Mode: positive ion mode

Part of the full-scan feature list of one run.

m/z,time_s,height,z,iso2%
135.108,176,5.1e1,-,-
141.962,176,4.4e1,-,-
117.096,176,6.8e0,-,-
113.964,177,5.5e1,-,-
115.977,177,9.1e0,-,-
229.157,177,1.0e1,-,-
110.022,178,8.1e0,-,-
169.982,179,1.1e1,-,-
186.960,179,2.9e1,-,-
439.179,179,3.0e0,-,-
114.084,180,1.1e1,-,-
149.960,181,5.1e0,-,-
510.232,181,2.0e0,-,-
117.935,181,1.4e1,-,-
377.158,181,3.0e0,-,-
129.956,181,3.0e0,-,-
116.067,182,5.1e0,-,-
111.528,182,3.0e0,-,-
113.967,183,5.3e1,-,-
299.095,183,8.1e0,-,-
157.046,183,3.0e0,-,-
510.232,184,2.0e0,-,-
236.941,184,7.1e0,-,-
114.976,185,1.7e1,-,-
115.083,185,5.1e0,-,-
467.164,185,2.0e0,-,-
145.939,186,1.1e1,-,-
151.043,186,5.0e0,-,-
406.096,187,5.1e0,-,-
113.968,187,6.7e1,-,-
130.972,187,4.8e1,-,-
112.956,188,9.9e0,-,-
241.889,188,5.1e0,-,-
117.949,188,7.3e0,-,-
476.288,189,2.0e0,-,-
113.964,189,5.1e1,-,-
112.964,189,1.4e1,-,-
141.962,190,5.2e1,-,-
102.087,190,5.1e0,-,-
143.964,190,8.7e0,-,-
217.132,190,3.0e0,-,-
199.994,191,3.0e0,-,-
130.066,191,7.1e0,-,-
100.506,191,6.1e0,-,-
165.085,192,5.1e0,-,-
145.934,193,1.0e1,-,-
483.057,193,4.5e1,-,-
117.943,193,9.6e0,-,-
406.143,194,9.0e1,-,-
183.001,194,4.3e0,-,-
149.951,194,1.0e1,-,-
127.041,194,5.2e0,-,-
154.995,195,1.2e1,-,-
743.236,195,1.6e1,-,-
111.023,196,2.8e1,-,-
159.977,196,8.1e0,-,-
141.965,197,3.8e1,-,-
147.058,197,6.1e0,-,-
102.087,198,1.1e1,-,-
110.016,198,1.0e1,-,-
112.960,198,8.1e0,-,-
169.979,199,1.0e1,-,-
111.971,199,5.5e0,-,-
159.973,200,1.2e1,-,-
130.970,200,5.0e1,-,-
186.963,201,3.4e1,-,-
279.152,201,4.1e0,-,-
114.080,203,2.0e1,-,-
110.021,203,9.3e0,-,-
102.030,204,3.0e0,-,-
525.241,204,5.1e0,-,-
236.958,204,3.0e0,-,-
112.023,205,7.1e0,-,-
112.959,206,1.3e1,-,-
142.963,206,1.0e1,-,-
143.962,206,8.1e0,-,-
147.046,208,2.2e1,-,-
316.217,208,2.0e1,-,-
113.967,210,6.0e1,-,-
158.013,211,1.0e1,-,-
111.017,211,2.4e1,-,-
175.052,211,6.0e0,-,-
193.936,211,4.1e0,-,-
158.969,212,9.3e1,-,-
145.940,213,1.3e1,-,-
147.060,213,6.9e0,-,-
116.974,213,4.1e0,-,-
347.136,214,8.2e1,-,-
163.110,214,1.6e1,-,-
143.971,214,7.1e0,-,-
613.145,216,6.0e1,-,-
114.080,216,9.3e0,-,-
579.142,216,4.9e1,-,-
159.971,218,7.1e0,-,-
100.509,218,1.0e1,-,-
126.965,219,6.1e0,-,-
182.999,220,6.8e0,-,-
158.967,221,9.3e1,-,-
128.958,221,5.2e1,-,-
221.068,221,6.1e0,-,-
111.020,222,3.3e1,-,-
147.050,222,1.3e1,-,-
158.002,223,1.3e1,-,-
199.986,223,5.1e0,-,-
130.971,224,4.8e1,-,-
128.953,225,5.0e1,-,-
172.000,226,9.7e0,-,-
1743.353,227,5.1e1,-,-
1796.241,227,3.3e1,-,-
683.078,227,3.3e1,-,-
619.120,228,3.1e1,-,-
633.075,228,1.2e1,-,-
634.635,228,9.1e0,-,-
177.059,229,4.5e1,-,-
186.964,230,2.4e1,-,-
182.984,230,7.1e0,-,-
727.214,230,4.3e1,-,-
634.065,231,5.1e1,-,-
634.548,231,1.3e1,-,-
725.046,231,9.1e0,-,-
111.521,231,4.1e0,-,-
583.411,232,2.3e1,-,-
318.043,232,1.8e1,-,-
609.106,232,1.7e1,-,-
636.062,232,1.3e1,-,-
155.004,232,1.0e1,-,-
620.099,233,1.3e1,-,-
548.146,233,4.2e1,-,-
139.981,233,1.4e1,-,-
458.209,235,1.4e1,-,-
114.074,235,1.0e1,-,-
112.964,236,1.2e1,-,-
159.969,237,1.0e1,-,-
169.980,238,1.5e1,-,-
130.970,238,5.8e1,-,-
147.050,238,1.4e1,-,-
360.228,239,5.5e0,-,-
111.020,240,3.5e1,-,-
112.015,240,1.4e1,-,-
128.957,241,5.7e1,-,-
141.962,241,3.8e1,-,-
411.189,241,1.2e1,-,-
157.031,242,8.1e0,-,-
1747.302,243,7.1e1,-,-
667.075,243,2.6e1,-,-
549.118,244,1.5e1,-,-
112.961,244,1.1e1,-,-
593.124,245,2.4e1,-,-
434.023,246,4.5e1,-,-
595.166,247,9.5e0,-,-
182.992,247,6.1e0,-,-
112.972,248,9.1e0,-,-
570.379,250,9.1e0,-,-
128.955,251,5.8e1,-,-
100.511,252,9.3e0,-,-
141.963,253,4.8e1,-,-
111.529,255,5.1e0,-,-
186.962,255,3.4e1,-,-
130.012,256,4.1e0,-,-
624.265,257,4.1e0,-,-
618.159,257,2.7e1,-,-
114.078,257,1.3e1,-,-
112.949,257,7.1e0,-,-
617.143,258,5.0e1,-,-
100.005,258,3.0e0,-,-
141.964,258,4.3e1,-,-
145.937,259,1.2e1,-,-
114.972,260,1.2e1,-,-
154.994,260,1.8e1,-,-
128.955,261,5.3e1,-,-
141.967,261,4.8e1,-,-
142.963,261,4.1e0,-,-
182.981,262,1.1e1,-,-
518.168,262,9.1e0,-,-
650.243,263,7.3e0,-,-
105.032,264,3.1e1,-,-
145.941,264,1.1e1,-,-
112.953,264,1.1e1,-,-
147.054,264,1.1e1,-,-
100.506,265,1.0e1,-,-
130.968,265,4.9e1,-,-
463.121,266,3.0e1,-,-
141.961,266,4.4e1,-,-
219.101,266,4.0e1,-,-
111.017,267,3.6e1,-,-
142.970,267,8.9e0,-,-
139.023,268,8.2e0,-,-
543.200,269,5.1e0,-,-
611.157,269,6.6e1,-,-
114.077,270,1.2e1,-,-
156.006,270,3.0e0,-,-
186.962,271,4.2e1,-,-
102.029,272,3.2e0,-,-
112.019,273,2.3e1,-,-
169.986,274,1.9e1,-,-
113.965,275,7.5e1,-,-
130.971,275,6.2e1,-,-
811.169,275,2.0e1,-,-
609.198,275,2.5e1,-,-
809.213,275,1.6e1,-,-
